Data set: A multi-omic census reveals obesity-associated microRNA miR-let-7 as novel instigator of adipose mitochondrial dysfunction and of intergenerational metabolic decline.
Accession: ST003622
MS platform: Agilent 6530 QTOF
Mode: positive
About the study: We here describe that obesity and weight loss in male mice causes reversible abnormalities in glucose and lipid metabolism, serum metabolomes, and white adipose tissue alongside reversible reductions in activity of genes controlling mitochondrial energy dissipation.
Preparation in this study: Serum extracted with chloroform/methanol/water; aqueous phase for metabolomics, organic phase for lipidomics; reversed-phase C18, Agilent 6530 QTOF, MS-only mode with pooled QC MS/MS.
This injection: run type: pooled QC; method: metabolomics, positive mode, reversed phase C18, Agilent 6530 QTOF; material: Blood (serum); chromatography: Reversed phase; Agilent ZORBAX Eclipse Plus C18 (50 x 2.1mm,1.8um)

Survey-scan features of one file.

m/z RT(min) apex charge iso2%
481.245 6.75 1.9e3 - -
520.340 6.79 1.0e5 1 1
104.107 6.79 5.9e4 - -
363.215 6.79 8.0e3 - -
121.051 6.87 1.6e5 - -
319.225 6.87 3.8e3 - -
297.240 6.87 1.9e3 - -
60.046 6.91 6.3e3 - -
393.247 6.91 4.1e3 1 -
261.134 6.91 2.0e3 - -
922.558 6.91 1.9e3 - -
314.269 6.91 1.7e3 - -
368.425 6.99 2.8e4 - -
59.061 6.99 4.3e3 - -
243.135 7.03 1.5e4 - -
90.508 7.03 3.6e3 - -
221.154 7.03 3.0e3 - -
238.179 7.03 2.9e3 - -
147.983 7.03 2.5e3 - -
136.052 7.03 1.8e3 - -
122.093 7.06 3.8e3 - -
313.235 7.10 1.1e4 - -
357.261 7.10 7.1e3 1 -
184.985 7.10 6.6e3 - -
308.279 7.10 6.3e3 1 -
91.506 7.10 1.7e3 - -
496.340 7.14 9.1e4 1 5
104.107 7.14 6.1e4 1 -
518.323 7.14 3.7e4 1 -
335.220 7.14 1.2e4 - -
586.311 7.14 5.1e3 - -
654.296 7.14 2.0e3 - -
831.419 7.18 3.4e3 1 -
335.269 7.18 3.3e3 - -
124.087 7.22 2.1e3 - -
383.204 7.26 2.6e5 - -
361.222 7.26 8.8e4 - -
378.248 7.26 3.3e4 - -
291.251 7.26 3.6e3 - -
257.303 7.26 2.2e3 - -
144.982 7.30 8.8e4 1 47
279.160 7.30 3.2e4 - -
103.956 7.30 2.5e4 1 45
410.347 7.30 3.6e3 - -
143.959 7.30 2.8e3 - -
186.981 7.30 2.8e3 - -
147.078 7.30 2.2e3 - -
417.297 7.34 3.8e3 - -
901.422 7.38 7.7e3 1 -
917.402 7.38 3.2e3 1 -
896.470 7.38 3.0e3 1 -
522.355 7.42 1.1e4 1 12
544.338 7.42 5.1e3 - -
379.262 7.42 2.0e3 - -
810.556 7.46 2.3e4 1 14
854.583 7.46 9.7e3 1 -
815.513 7.46 6.7e3 - -
722.504 7.50 3.1e4 1 -
766.531 7.50 3.0e4 1 13
727.460 7.50 8.7e3 - -
771.488 7.50 8.1e3 1 -
743.432 7.50 3.9e3 - -
787.467 7.50 3.9e3 1 -
341.283 7.50 2.8e3 - -
425.214 7.54 3.0e4 - -
678.479 7.54 2.5e4 1 12
634.452 7.54 2.2e4 1 -
403.233 7.54 1.7e4 - -
683.433 7.54 6.4e3 - -
639.409 7.54 5.7e3 - -
426.312 7.54 2.6e3 - -
182.190 7.54 2.5e3 - -
728.476 7.54 2.0e3 - -
546.399 7.58 1.3e4 1 -
590.427 7.58 1.2e4 1 -
502.373 7.58 9.1e3 - -
458.343 7.58 7.3e3 - -
375.251 7.58 5.7e3 - -
507.331 7.58 5.5e3 - -
551.358 7.58 4.9e3 - -
595.382 7.58 2.7e3 - -
376.246 7.58 2.4e3 - -
428.304 7.58 2.0e3 - -
464.300 7.58 1.9e3 - -
341.277 7.65 2.2e3 - -
339.272 7.65 2.2e3 - -
756.467 7.69 2.1e3 - -
899.441 7.73 2.3e4 1 18
894.485 7.73 1.3e4 1 22
915.414 7.73 8.4e3 1 24
102.128 7.77 2.6e4 1 -
228.268 7.77 1.1e4 1 -
130.159 7.77 9.1e3 - -
352.337 7.77 2.0e3 - -
406.203 7.81 5.0e3 - -
459.276 7.81 1.8e3 - -
944.996 7.81 1.7e3 - -
216.923 7.85 1.8e3 - -
90.977 7.89 6.1e3 - -
473.335 7.89 2.7e3 - -
332.329 7.89 1.9e3 - -
362.927 7.89 1.9e3 - -
471.273 7.89 1.7e3 - -
457.273 7.93 1.1e4 1 -
600.466 7.93 7.4e3 - -
644.490 7.93 3.1e3 - -
637.459 7.93 2.0e3 - -
468.391 7.97 1.5e4 - -
341.267 7.97 1.4e4 - -
512.416 7.97 1.2e4 - -
385.292 7.97 1.1e4 - -
556.440 7.97 5.1e3 - -
357.240 7.97 3.6e3 - -
517.369 7.97 3.1e3 - -
297.240 7.97 2.3e3 - -
834.453 7.97 2.2e3 - -
430.323 7.97 2.1e3 - -
419.316 8.01 1.1e6 1 5
100.076 8.01 1.0e5 1 -
149.023 8.01 2.8e4 1 -
336.310 8.01 2.8e4 - -
433.330 8.01 2.5e4 1 -
380.337 8.01 2.5e4 1 -
275.164 8.01 2.2e4 1 -
127.148 8.01 2.1e4 1 -
424.363 8.01 1.7e4 - -
293.175 8.01 1.4e4 1 -
71.086 8.01 1.2e4 - -
319.284 8.01 9.7e3 - -
85.102 8.01 9.4e3 - -
363.311 8.01 7.0e3 - -
447.345 8.01 6.8e3 1 -
350.325 8.01 4.4e3 - -
57.071 8.01 3.6e3 - -
391.283 8.01 3.4e3 - -
394.351 8.01 3.4e3 - -
405.292 8.01 3.1e3 - -
195.123 8.01 2.9e3 - -
615.455 8.01 2.6e3 2 -
186.981 8.01 2.6e3 - -
593.438 8.01 2.6e3 2 -
438.376 8.01 2.0e3 - -
426.307 8.01 1.9e3 - -
663.453 8.01 1.8e3 - -
482.401 8.01 1.8e3 - -
380.335 8.05 3.7e3 - -
167.034 8.05 2.3e3 - -
441.298 8.17 1.3e5 1 -
859.606 8.17 2.6e4 1 20
899.441 8.17 5.7e3 1 58
355.282 8.17 5.0e3 - -
455.307 8.17 4.2e3 1 -
509.287 8.17 3.3e3 - -
135.003 8.17 2.6e3 - -
64.017 8.20 1.9e5 1 -
107.967 8.20 8.4e4 - -
217.105 8.20 1.0e4 - -
243.942 8.20 7.1e3 - -
261.131 8.20 5.6e3 - -
619.433 8.20 2.8e3 - -
575.411 8.20 2.8e3 - -
576.395 8.20 2.0e3 - -
90.977 8.24 8.1e4 - -
158.964 8.24 2.6e4 - -
216.922 8.24 1.3e4 - -
488.874 8.24 5.4e3 - -
352.898 8.24 5.2e3 - -
399.306 8.24 4.9e3 1 -
624.847 8.24 4.2e3 - -
760.820 8.24 4.1e3 - -
692.835 8.24 3.9e3 - -
828.809 8.24 3.7e3 - -
896.797 8.24 2.8e3 - -
964.781 8.24 2.7e3 1 -
531.387 8.24 2.4e3 - -
270.977 8.24 2.0e3 - -
354.895 8.24 1.7e3 - -
226.952 8.28 1.0e5 1 -
430.914 8.28 3.3e4 1 3
362.927 8.28 3.1e4 1 -
498.901 8.28 2.4e4 1 -
566.888 8.28 2.1e4 - -
634.876 8.28 1.7e4 1 -
294.939 8.28 1.7e4 - -
702.864 8.28 1.6e4 1 -
770.849 8.28 1.3e4 1 -
838.838 8.28 1.2e4 1 -
906.825 8.28 1.1e4 1 -
215.125 8.28 9.2e3 - -
974.811 8.28 8.4e3 - -
1042.796 8.28 8.3e3 1 -
91.054 8.28 2.5e3 - -
922.010 8.32 6.9e4 1 3
371.163 8.32 1.3e4 - -
242.926 8.32 8.0e3 - -
273.169 8.32 5.2e3 - -
446.886 8.32 4.7e3 - -
378.900 8.32 3.8e3 - -
514.876 8.32 3.8e3 - -
149.126 8.32 3.6e3 - -
